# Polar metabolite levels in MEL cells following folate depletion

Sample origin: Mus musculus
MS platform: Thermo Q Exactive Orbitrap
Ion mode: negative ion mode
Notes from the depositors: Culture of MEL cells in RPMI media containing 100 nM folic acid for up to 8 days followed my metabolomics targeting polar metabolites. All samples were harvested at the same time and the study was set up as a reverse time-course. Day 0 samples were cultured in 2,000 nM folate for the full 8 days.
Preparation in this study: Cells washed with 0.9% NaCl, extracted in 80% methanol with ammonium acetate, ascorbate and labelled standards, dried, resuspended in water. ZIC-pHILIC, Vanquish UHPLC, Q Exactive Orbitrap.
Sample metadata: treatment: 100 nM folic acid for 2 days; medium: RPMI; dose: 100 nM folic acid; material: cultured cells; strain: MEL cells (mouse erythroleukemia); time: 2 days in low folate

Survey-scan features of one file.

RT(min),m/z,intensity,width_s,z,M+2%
12.05,535.885,2.9e5,14,-,-
12.05,359.990,2.8e5,16,-,-
12.05,542.929,2.8e5,12,-,-
12.05,111.020,2.6e5,16,-,-
12.05,209.977,2.0e5,14,-,-
12.05,270.940,1.9e5,14,-,-
12.05,392.905,1.9e5,16,-,-
12.05,158.926,1.8e5,19,-,-
12.05,500.962,1.6e5,10,2,-
12.05,526.912,1.6e5,14,-,-
12.05,534.937,1.6e5,14,-,-
12.05,287.954,1.3e5,16,-,-
12.05,560.941,1.1e5,9,-,-
12.05,144.946,1.1e5,12,-,-
12.05,509.423,9.1e4,8,-,-
12.05,268.956,8.5e4,14,-,-
12.05,253.463,8.5e4,12,-,-
12.05,260.453,8.1e4,14,-,-
12.05,564.955,7.8e4,9,-,-
12.05,132.995,7.7e4,12,-,-
12.05,505.434,7.7e4,10,-,-
12.05,120.743,7.2e4,14,-,-
12.05,602.909,6.9e4,14,-,-
12.05,166.044,6.7e4,37,-,-
12.05,74.994,6.4e4,12,-,-
12.05,269.943,6.3e4,12,-,-
12.05,490.949,6.3e4,16,-,-
12.05,618.885,5.8e4,21,-,-
12.05,586.937,5.4e4,14,-,-
12.05,348.918,5.3e4,12,-,-
12.05,279.941,4.9e4,12,-,-
12.05,424.979,4.5e4,9,-,-
12.05,281.973,4.5e4,14,-,-
12.05,158.922,4.5e4,12,-,-
12.05,314.947,4.4e4,9,-,-
12.05,519.937,4.2e4,7,-,-
12.05,94.984,4.2e4,19,-,-
12.05,515.926,3.8e4,9,-,-
12.05,157.051,3.8e4,42,-,-
12.05,150.939,3.6e4,42,-,-
